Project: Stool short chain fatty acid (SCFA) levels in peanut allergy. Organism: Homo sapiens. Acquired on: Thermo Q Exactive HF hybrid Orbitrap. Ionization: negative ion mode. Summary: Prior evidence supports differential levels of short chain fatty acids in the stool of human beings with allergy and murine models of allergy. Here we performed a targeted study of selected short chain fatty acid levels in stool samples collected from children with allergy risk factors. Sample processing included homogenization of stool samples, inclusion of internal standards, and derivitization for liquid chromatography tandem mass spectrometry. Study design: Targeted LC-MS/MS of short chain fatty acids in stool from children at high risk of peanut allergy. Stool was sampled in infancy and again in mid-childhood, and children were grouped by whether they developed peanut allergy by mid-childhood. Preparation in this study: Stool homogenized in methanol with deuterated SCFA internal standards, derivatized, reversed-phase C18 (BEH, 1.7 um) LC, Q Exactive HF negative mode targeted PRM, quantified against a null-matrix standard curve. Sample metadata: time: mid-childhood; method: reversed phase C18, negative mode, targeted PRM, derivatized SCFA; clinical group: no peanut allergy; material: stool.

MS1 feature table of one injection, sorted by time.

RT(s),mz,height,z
479,201.054,6.2e3,-
479,433.872,5.8e3,-
479,440.195,6.2e3,-
479,288.937,6.0e3,-
479,320.998,5.7e3,-
479,187.038,1.1e4,-
479,209.921,1.0e4,-
479,228.991,7.5e3,-
479,222.899,5.8e3,-
479,289.032,1.2e4,-
479,297.153,9.4e3,-
480,214.995,1.2e4,-
480,248.068,9.2e3,-
480,152.996,7.8e3,-
480,422.231,7.4e3,-
480,236.759,7.0e3,-
480,329.007,6.1e3,-
480,339.984,6.1e3,-
480,357.000,6.0e3,-
480,256.986,1.2e4,-
480,417.001,7.3e3,-
480,324.018,5.5e3,-
480,230.766,2.2e4,-
480,234.762,2.0e4,-
480,187.018,1.1e4,-
480,200.998,8.7e3,-
480,180.813,7.7e3,-
480,355.021,7.5e3,-
480,373.011,6.9e3,-
480,371.016,5.7e3,-
481,207.025,7.8e3,-
481,321.018,1.6e4,-
481,310.002,1.4e4,-
481,335.034,1.3e4,-
482,457.124,2.3e4,-
482,341.005,2.2e4,-
482,206.989,2.1e4,-
482,193.009,3.0e4,-
482,205.029,3.0e4,-
482,381.020,1.9e4,-
482,324.994,1.6e4,-
482,334.026,2.4e4,-
482,374.907,2.3e4,-
482,446.907,2.1e4,-
483,263.156,2.7e4,-
483,304.987,2.5e4,-
483,385.123,1.9e4,-
483,182.101,3.0e4,-
483,199.000,2.8e4,-
483,289.012,2.7e4,-
483,333.035,2.2e4,-
483,171.007,2.2e4,-
483,220.913,2.1e4,-
483,229.011,2.0e4,-
483,187.888,1.7e4,-
484,218.989,2.6e4,-
484,269.006,2.4e4,-
484,176.817,2.3e4,-
484,307.032,2.0e4,-
484,190.947,1.4e4,-
485,451.232,2.6e4,-
485,286.909,1.9e4,-
485,230.986,1.7e4,-
485,174.926,1.6e4,-
485,190.993,1.5e4,-
485,296.891,1.4e4,-
486,166.907,2.1e4,-
486,235.990,1.6e4,-
486,165.019,1.3e4,-
486,152.996,1.2e4,-
486,301.919,1.2e4,-
486,160.841,1.1e4,-
486,171.830,2.2e4,-
486,153.933,1.7e4,-
486,302.992,1.1e4,-
486,187.873,9.9e3,-
486,247.924,9.6e3,-
486,159.981,8.6e3,-
486,262.851,8.4e3,-
486,349.938,2.1e4,-
486,171.102,1.1e4,-
486,203.844,1.1e4,-
486,209.921,1.0e4,-
486,194.906,9.8e3,-
486,176.952,9.0e3,-
486,262.976,6.8e3,-
486,171.832,2.9e4,-
486,241.883,2.3e4,-
486,265.911,1.7e4,-
486,173.829,1.5e4,-
486,263.890,1.1e4,-
486,202.986,9.4e3,-
486,315.834,8.7e3,-
486,184.896,7.3e3,-
486,160.915,6.9e3,-
486,207.051,6.8e3,-
486,150.934,6.5e3,-
487,230.766,2.5e4,-
487,241.892,1.6e4,-
487,325.863,1.2e4,-
